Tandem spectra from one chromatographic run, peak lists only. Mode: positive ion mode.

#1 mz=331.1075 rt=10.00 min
- (331.1077,100)
- (130.0667,14)
- (158.0626,5)
- (329.1552,5)
- (103.0548,5)
- (117.0545,3)
- (118.0352,2)
- (271.1523,2)
- (116.0584,2)
- (105.0702,2)
- (89.0286,1)
- (95.0157,1)
- (131.0805,1)
- (92.0547,1)

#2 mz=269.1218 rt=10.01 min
- (167.0727,100)
- (96.0557,95)
- (143.0650,90)
- (98.0598,73)
- (251.1234,68)
- (266.0785,68)
- (112.0141,44)
- (146.0430,39)

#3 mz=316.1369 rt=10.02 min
- (274.1604,100)
- (312.1057,77)
- (298.1503,76)
- (109.1154,75)
- (297.2176,67)
- (128.0388,64)
- (272.1512,64)
- (300.2048,64)
- (299.1632,61)
- (108.0355,59)
- (261.1026,57)
- (245.1043,56)
- (270.0980,53)
- (175.0989,52)

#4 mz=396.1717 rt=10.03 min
- (396.1700,100)
- (146.0244,29)
- (105.0662,13)
- (394.1961,10)
- (332.1245,9)
- (305.0885,8)
- (103.0530,8)
- (284.1051,7)
- (98.0934,7)
- (321.1212,6)
- (348.1624,6)
- (354.1136,6)
- (319.1030,6)
- (298.0999,5)

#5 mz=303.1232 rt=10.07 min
- (285.1042,100)
- (303.1259,61)
- (288.1071,26)
- (284.1653,22)
- (260.0747,21)
- (254.1282,19)
- (98.0607,18)
- (122.1050,18)
- (259.1133,18)
- (99.0210,17)
- (216.1423,17)
- (246.1349,17)
- (261.8585,16)
- (267.0511,16)

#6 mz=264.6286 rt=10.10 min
- (105.0736,100)
- (102.0651,20)
- (103.0480,19)
- (247.0931,18)
- (97.0045,17)
- (129.0717,14)
- (180.0616,14)

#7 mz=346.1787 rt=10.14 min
- (105.0681,100)
- (103.0498,39)
- (106.0731,16)
- (314.1203,6)
- (97.9850,5)
- (131.0112,4)
- (287.1806,4)
- (238.0714,4)
- (282.0956,4)
- (344.1630,4)
- (115.0451,4)
- (312.1888,4)
- (117.0012,4)
- (281.0924,3)

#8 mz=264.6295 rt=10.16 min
- (103.0484,100)
- (105.0665,78)
- (140.0460,61)
- (113.0354,49)
- (106.0584,41)
- (132.1062,41)
- (95.0602,28)
- (91.0522,26)
- (101.0368,24)

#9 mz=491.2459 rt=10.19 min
- (491.2529,100)
- (432.2233,8)
- (247.0522,7)
- (489.1850,7)
- (330.1357,7)
- (331.0887,6)
- (345.1664,6)
- (286.2180,5)
- (307.1115,5)
- (309.1358,5)
- (314.1363,5)
- (105.0610,5)
- (106.0883,5)
- (132.0318,5)

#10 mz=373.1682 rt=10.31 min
- (373.1725,100)
- (355.1631,24)
- (105.0663,7)
- (317.1138,5)
- (356.1862,5)
- (272.1082,4)
- (286.1050,4)
- (130.0605,4)
- (252.0318,4)
- (259.1141,4)
- (304.1162,4)
- (370.1286,4)
- (371.1881,4)
- (95.0866,4)

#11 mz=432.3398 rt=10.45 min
- (432.3449,100)
- (430.3313,19)
- (98.0889,7)
- (110.1060,2)
- (145.1009,2)
- (323.1512,2)
- (289.2552,2)
- (412.3278,2)
- (326.1013,2)
- (412.2055,2)
- (270.1501,2)
- (272.0770,2)
- (256.0869,2)
- (299.1180,2)

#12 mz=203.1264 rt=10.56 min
- (115.0538,100)
- (117.0613,39)
- (144.0826,38)
- (118.0662,19)
- (143.0726,15)
- (91.0499,15)
- (116.0567,15)
- (127.0534,13)
- (105.0670,11)
- (142.1534,7)
- (92.0493,6)
- (104.0562,6)
- (90.0392,4)
- (89.0357,4)

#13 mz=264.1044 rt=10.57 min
- (103.0518,100)
- (130.0674,91)
- (246.0946,88)
- (115.0507,88)
- (105.0648,39)
- (247.1036,37)
- (99.0229,32)
- (141.0658,31)
- (167.0780,30)
- (113.0274,17)
- (170.0979,16)
- (123.0192,15)
- (126.0372,15)
- (128.0118,15)

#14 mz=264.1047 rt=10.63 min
- (130.0669,100)
- (103.0533,77)
- (115.0556,71)
- (246.0993,71)
- (247.0980,41)
- (180.0774,32)
- (124.0216,29)
- (118.0739,22)
- (116.0565,20)
- (126.0329,19)
- (111.0244,19)
- (105.0670,19)
- (135.1019,19)
- (106.0600,18)

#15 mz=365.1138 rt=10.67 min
- (365.1153,100)
- (105.0668,39)
- (248.0908,19)
- (144.0954,18)
- (363.2092,18)
- (247.0781,15)
- (120.0990,15)
- (112.0433,15)
- (287.1043,15)
- (300.2422,15)
- (110.0637,14)
- (295.1228,12)
- (276.0855,11)
- (130.0705,10)

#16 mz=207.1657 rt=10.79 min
- (103.0541,100)
- (118.0679,64)
- (107.0555,57)
- (89.0543,53)
- (105.0714,47)
- (133.0834,40)
- (149.1045,40)
- (120.0749,22)
- (106.0593,9)

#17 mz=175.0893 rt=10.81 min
- (93.0589,100)
- (104.0610,94)
- (106.0414,92)
- (118.0589,87)
- (98.0540,77)
- (133.0663,77)
- (107.0611,38)
- (135.8696,15)

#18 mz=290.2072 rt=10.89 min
- (290.2079,100)
- (272.2150,20)
- (118.0524,15)
- (105.0680,10)
- (247.1426,8)
- (288.1369,8)
- (110.0690,7)
- (121.0683,6)
- (131.9324,3)
- (265.9077,3)
- (132.0600,1)

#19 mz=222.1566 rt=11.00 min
- (121.0635,100)
- (103.0520,68)
- (91.0496,17)
- (122.0695,10)
- (105.0653,8)
- (104.0563,6)
- (102.0446,6)
- (93.0662,5)
- (138.0930,3)
- (94.0397,3)
- (123.0796,1)

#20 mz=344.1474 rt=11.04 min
- (117.0347,100)
- (324.1464,93)
- (138.0934,82)
- (121.0699,79)
- (181.1284,77)
- (134.0336,76)
- (119.0482,75)
- (160.0703,75)
- (342.1866,72)
- (95.0514,68)
- (105.0617,66)
- (204.0936,62)
- (281.1185,62)
- (273.1691,56)

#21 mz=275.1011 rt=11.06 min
- (133.0716,100)
- (273.1425,93)
- (147.0845,72)
- (134.0726,65)
- (143.1099,56)
- (142.0659,54)
- (109.0779,53)
- (105.0614,52)
- (110.9954,51)
- (108.0358,48)
- (97.0257,47)
- (107.0422,47)
- (99.0555,43)
- (131.1068,41)

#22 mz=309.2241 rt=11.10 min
- (279.0999,100)
- (307.2277,89)
- (307.1190,65)
- (266.0354,60)
- (290.2145,59)
- (266.1110,55)
- (291.2241,55)
- (282.0920,51)
- (291.0647,51)
- (130.0647,49)
- (260.1285,49)
- (121.0689,46)
- (123.0715,46)
- (242.7254,46)

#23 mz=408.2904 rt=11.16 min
- (408.2866,100)
- (120.0752,11)
- (121.0869,7)
- (141.1028,7)
- (396.7641,5)
- (275.1331,5)
- (107.0744,5)
- (116.0734,5)
- (108.0709,4)
- (393.2031,4)
- (306.1168,4)
- (337.1715,4)
- (390.2628,4)
- (406.1672,4)

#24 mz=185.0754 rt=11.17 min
- (113.0377,100)
- (130.0669,32)
- (115.0464,29)
- (114.0353,24)
- (167.0746,23)
- (89.0348,19)
- (126.0350,19)
- (141.0833,14)
- (116.9672,12)
- (102.9749,7)
- (110.0374,4)

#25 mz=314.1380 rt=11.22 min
- (314.1423,100)
- (296.1552,48)
- (152.1248,15)
- (130.0591,15)
- (312.1266,14)
- (312.2368,13)
- (115.0692,13)
- (91.0465,13)
- (102.0476,13)
- (295.9034,12)
- (121.0656,11)
- (285.0630,11)
- (161.1057,11)
- (295.1634,11)

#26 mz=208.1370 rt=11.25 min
- (121.0631,100)
- (103.0523,64)
- (102.0417,11)
- (122.0673,11)
- (91.0518,10)
- (138.0869,10)
- (93.0674,8)
- (104.0542,6)
- (139.0885,3)
- (106.0600,3)
- (103.9781,2)
- (92.0504,2)
- (120.0608,2)
- (96.0398,2)

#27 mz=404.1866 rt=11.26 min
- (404.1821,100)
- (289.1083,43)
- (302.1163,11)
- (290.1009,6)
- (132.0458,6)
- (342.0822,5)
- (384.1361,5)
- (348.1566,5)
- (140.0662,4)
- (322.1066,4)
- (48.9768,4)
- (402.2024,4)
- (317.1019,4)
- (347.2793,3)

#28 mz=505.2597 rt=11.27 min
- (505.2603,100)
- (307.1572,17)
- (503.2046,6)
- (113.0133,4)
- (118.0851,4)
- (271.0513,4)
- (107.0808,4)
- (467.2400,4)
- (355.1962,3)
- (387.0632,3)
- (428.3264,3)
- (285.1620,3)
- (472.1629,3)
- (340.0292,3)

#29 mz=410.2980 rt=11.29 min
- (98.0934,100)
- (408.2663,76)
- (393.2448,44)
- (391.1409,41)
- (394.2612,39)
- (150.1337,36)
- (106.0585,34)
- (117.0806,34)
- (212.1084,34)
- (260.2181,33)
- (369.0675,32)
- (397.2860,29)
- (129.0703,28)
- (140.0638,27)

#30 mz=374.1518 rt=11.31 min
- (117.0361,100)
- (145.0409,52)
- (372.1812,41)
- (270.0979,37)
- (121.0647,34)
- (298.0614,32)
- (273.1492,30)
- (105.0678,29)
- (328.2623,29)
- (344.1838,29)
- (342.2000,28)
- (251.1026,27)
- (297.1275,27)
- (105.0306,26)

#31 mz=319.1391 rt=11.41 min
- (273.1337,100)
- (274.1406,51)
- (105.0481,46)
- (317.1327,29)
- (317.2500,25)
- (303.1156,11)
- (107.0562,11)
- (136.0390,11)
- (290.0653,11)
- (299.0584,10)
- (97.0596,10)
- (103.0486,10)
- (275.3385,10)
- (276.1346,10)

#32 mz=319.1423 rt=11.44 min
- (273.1325,100)
- (274.1564,25)
- (302.1994,18)
- (105.0411,15)
- (126.0531,15)
- (100.0779,14)
- (112.0053,14)
- (255.1588,14)
- (159.0630,13)
- (120.0604,12)
- (317.1351,12)
- (108.0416,12)
- (143.0811,11)
- (106.0373,11)

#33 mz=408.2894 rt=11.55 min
- (408.2844,100)
- (406.2549,74)
- (96.0382,14)
- (374.2177,9)
- (298.1234,8)
- (119.0844,8)
- (378.1491,8)
- (98.0913,7)
- (91.0489,7)
- (106.0708,7)
- (390.1074,7)
- (275.1710,7)
- (335.1663,7)
- (389.1121,7)

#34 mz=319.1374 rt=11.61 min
- (273.1366,100)
- (105.0423,34)
- (274.1325,27)
- (317.0826,8)
- (136.0486,7)
- (108.0792,7)
- (275.1285,6)
- (122.0543,6)
- (145.0437,6)
- (107.0352,6)
- (112.0759,6)
- (118.0376,6)
- (133.0408,5)
- (276.8061,5)

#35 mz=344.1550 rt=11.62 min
- (117.0294,100)
- (281.1168,81)
- (105.0550,78)
- (94.0353,72)
- (89.0409,70)
- (155.0740,70)
- (108.0557,67)
- (282.1023,61)
- (295.1197,61)
- (327.1832,61)
- (319.1357,58)
- (122.0940,57)
- (145.0434,57)
- (107.0412,55)

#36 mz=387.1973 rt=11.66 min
- (387.1973,100)
- (95.0437,5)
- (264.0783,5)
- (109.0263,4)
- (350.1214,4)
- (303.1801,4)
- (246.8557,4)
- (297.1836,3)
- (103.0481,3)
- (313.2291,3)
- (322.1464,3)
- (327.1197,3)
- (343.1507,3)
- (305.1710,3)

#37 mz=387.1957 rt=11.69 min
- (387.1976,100)
- (121.0594,7)
- (385.2044,5)
- (384.2260,4)
- (285.1922,3)
- (304.1531,3)
- (103.0462,3)
- (119.9454,3)
- (275.1528,3)
- (128.0654,2)
- (303.1367,2)
- (370.1620,2)
- (354.1083,2)
- (111.0856,2)

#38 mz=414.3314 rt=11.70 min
- (414.3361,100)
- (412.3198,12)
- (98.0940,10)
- (382.3042,6)
- (113.0328,2)
- (383.3251,2)
- (124.1167,1)
- (150.1190,1)
- (295.0831,1)
- (107.0492,1)
- (148.0408,1)
- (396.1309,1)
- (97.0607,1)
- (354.8749,1)

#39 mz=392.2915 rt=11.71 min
- (392.2946,100)
- (120.0803,20)
- (306.1442,9)
- (282.1149,8)
- (105.0847,8)
- (390.2302,7)
- (130.1140,6)
- (275.1501,6)
- (256.1012,5)
- (373.1591,5)
- (374.2601,5)
- (277.0815,5)
- (111.0813,4)
- (258.0875,4)

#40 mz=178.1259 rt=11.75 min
- (105.0692,100)
- (103.0523,15)
- (106.0734,13)
- (122.0955,4)
- (104.0573,2)

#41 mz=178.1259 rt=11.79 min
- (105.0693,100)
- (103.0527,20)
- (106.0733,11)
- (122.0934,3)
- (104.0573,3)

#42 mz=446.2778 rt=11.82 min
- (446.2736,100)
- (444.2328,11)
- (136.0763,8)
- (129.0593,4)
- (288.2276,4)
- (293.2850,3)
- (293.2130,3)
- (258.1166,3)
- (296.0748,3)
- (288.0858,3)
- (374.2300,3)
- (413.3163,3)
- (384.3210,3)
- (286.1465,2)

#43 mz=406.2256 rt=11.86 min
- (406.2266,100)
- (388.1186,56)
- (293.1445,18)
- (307.1578,14)
- (374.1656,12)
- (404.1576,11)
- (110.0619,10)
- (269.0637,10)
- (202.1490,10)
- (280.1656,10)
- (118.0549,9)
- (258.1062,9)
- (299.1383,9)
- (245.0959,8)

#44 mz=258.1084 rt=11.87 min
- (107.0759,100)
- (106.0688,92)
- (105.0672,77)
- (154.0642,74)
- (103.0564,72)
- (189.1024,70)
- (115.0477,60)
- (123.0965,60)
- (256.1031,55)

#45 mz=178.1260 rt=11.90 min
- (105.0692,100)
- (103.0530,16)
- (106.0731,11)
- (122.0949,3)
- (104.0586,2)

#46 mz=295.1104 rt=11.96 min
- (277.0887,100)
- (278.0993,71)
- (105.0667,27)
- (136.0771,16)
- (144.0422,16)
- (124.0839,15)
- (140.0500,15)
- (249.1097,11)
- (279.0913,11)
- (167.0584,10)
- (234.0684,10)
- (284.0978,5)
- (278.7547,4)
- (277.8425,4)

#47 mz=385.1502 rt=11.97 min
- (299.1097,100)
- (383.1724,97)
- (281.1227,88)
- (264.0586,82)
- (366.2089,67)
- (302.2205,64)
- (294.0695,52)
- (324.2272,52)
- (336.1442,49)
- (368.0869,45)
- (369.2088,40)
- (253.0888,39)
- (368.1809,36)
- (341.6713,34)

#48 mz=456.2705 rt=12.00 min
- (456.2768,100)
- (144.0634,13)
- (454.2374,10)
- (147.0370,8)
- (277.2243,8)
- (99.0935,7)
- (385.1314,7)
- (431.1371,7)
- (436.1409,7)
- (254.0242,7)
- (391.2010,7)
- (104.0472,7)
- (351.1245,6)
- (113.0285,6)

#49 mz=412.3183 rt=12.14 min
- (412.3205,100)
- (98.0916,14)
- (410.3063,5)
- (368.3023,3)
- (111.1284,2)
- (340.2081,2)
- (259.1893,2)
- (274.0095,2)
- (349.1114,2)
- (353.1066,2)
- (279.1799,2)
- (376.3087,2)
- (393.2553,2)
- (381.1629,2)

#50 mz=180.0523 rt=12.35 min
- (105.0690,100)
- (106.0724,14)
- (103.0523,13)
- (122.0935,4)
- (104.0590,2)
- (107.0755,1)

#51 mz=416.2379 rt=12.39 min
- (416.2412,100)
- (414.3337,50)
- (260.1916,9)
- (398.2258,9)
- (300.1552,8)
- (105.0742,6)
- (92.0430,6)
- (303.1032,5)
- (370.2532,5)
- (185.0820,4)
- (109.0592,4)
- (274.1836,4)
- (99.0991,4)
- (108.0806,4)

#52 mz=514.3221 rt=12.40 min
- (268.0907,100)
- (479.2845,94)
- (96.0404,27)
- (435.2508,24)
- (396.3385,23)
- (161.1022,22)
- (259.2065,21)
- (158.0545,19)
- (98.9673,17)
- (269.1081,17)
- (303.1802,17)
- (468.1823,17)
- (452.2265,17)
- (441.2263,16)

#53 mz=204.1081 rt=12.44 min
- (105.0743,100)
- (103.0529,78)
- (104.0443,38)
- (133.0780,23)
- (176.0982,18)
- (186.1833,18)
- (103.9577,6)
- (106.0698,5)

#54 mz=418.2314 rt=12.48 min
- (263.1361,100)
- (264.1377,21)
- (416.2398,20)
- (302.0974,19)
- (314.0853,7)
- (288.0851,7)
- (120.0880,6)
- (265.1501,4)
- (110.0970,4)
- (320.1104,4)
- (136.0569,3)
- (273.0853,3)
- (317.0892,3)
- (358.2391,3)

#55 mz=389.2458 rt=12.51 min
- (387.1900,100)
- (105.0666,52)
- (175.1234,39)
- (154.0790,39)
- (347.9807,39)
- (362.2538,39)
- (371.1410,37)
- (140.0701,36)
- (303.1181,32)
- (375.1714,29)
- (287.0801,28)
- (298.1227,27)
- (369.1868,27)
- (342.0985,25)

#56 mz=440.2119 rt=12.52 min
- (440.2079,100)
- (438.2730,36)
- (130.0764,22)
- (410.3217,21)
- (306.1270,18)
- (143.0750,17)
- (289.1552,14)
- (300.2397,13)
- (411.1193,13)
- (323.0946,12)
- (352.1243,11)
- (369.2490,11)
- (386.3008,10)
- (438.1453,9)

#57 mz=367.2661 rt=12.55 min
- (251.0824,100)
- (95.0175,83)
- (265.1302,73)
- (284.1343,73)
- (345.0997,73)
- (108.0462,70)
- (291.0668,69)
- (349.1604,64)
- (309.1094,61)
- (95.0809,59)
- (286.1382,59)
- (263.0712,56)
- (321.2079,56)
- (365.1184,51)

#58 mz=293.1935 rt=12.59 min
- (106.0607,100)
- (101.0534,56)
- (118.0575,38)
- (102.0612,30)
- (274.2403,25)
- (291.2174,19)
- (275.0911,17)
- (175.7969,8)
- (275.2058,8)
- (276.0583,5)
- (275.7518,4)

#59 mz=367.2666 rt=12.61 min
- (365.1372,100)
- (321.1205,62)
- (263.0775,50)
- (131.0836,25)
- (318.1003,24)
- (322.2053,24)
- (280.1884,24)
- (274.1418,22)
- (308.1287,22)
- (333.1089,22)
- (292.0893,21)
- (64.9003,19)
- (307.0777,19)
- (335.1312,18)

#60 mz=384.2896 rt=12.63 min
- (367.2720,100)
- (117.0890,80)
- (105.0683,42)
- (382.1430,37)
- (118.0949,25)
- (271.0854,20)
- (120.0799,19)
- (136.0442,19)
- (281.0894,19)
- (368.2588,19)
- (130.0788,18)
- (347.2798,16)
- (266.0845,16)
- (140.0625,15)

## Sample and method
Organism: Bacteria (unidentified marine isolate)
MS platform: micrOTOF-Q II
Sample: method: C18 reverse phase, ESI positive, micrOTOF-Q II; medium: A1 liquid medium; extract: ethyl acetate; insecticidal activity class: C; material: bacterial culture extract
Data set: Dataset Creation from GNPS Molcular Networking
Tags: Marine, Bacteria
MassIVE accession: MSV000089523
